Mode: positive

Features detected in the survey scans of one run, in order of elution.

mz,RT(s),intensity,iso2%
127.963,1076,2.0e1,-
124.958,1076,1.8e1,-
143.042,1076,1.5e1,-
195.990,1076,1.3e1,-
299.905,1077,3.1e1,-
163.988,1077,2.0e1,-
296.855,1077,1.9e1,-
496.706,1077,1.4e1,-
180.987,1077,1.4e1,-
108.965,1077,1.1e1,-
109.021,1077,2.1e1,-
318.797,1077,1.2e1,-
262.863,1078,3.5e1,-
157.999,1078,2.8e1,-
143.962,1078,2.7e1,-
136.460,1078,1.8e1,-
111.517,1078,1.0e1,-
117.936,1078,3.0e1,-
102.013,1078,2.0e1,-
291.859,1078,1.9e1,-
642.646,1078,1.3e1,-
151.943,1078,1.0e1,-
137.957,1078,8.4e0,-
134.473,1078,6.1e0,-
148.962,1079,1.3e1,-
238.369,1079,1.1e1,-
201.001,1079,2.4e1,-
223.990,1079,2.1e1,-
127.453,1079,1.7e1,-
464.724,1079,1.3e1,-
525.713,1080,1.8e1,-
364.800,1080,1.1e1,-
371.815,1080,6.1e0,-
263.866,1080,3.6e1,-
260.872,1080,3.5e1,-
110.523,1080,3.2e1,-
140.952,1080,3.1e1,-
138.996,1080,1.7e1,-
597.638,1080,1.4e1,-
122.968,1080,1.1e1,-
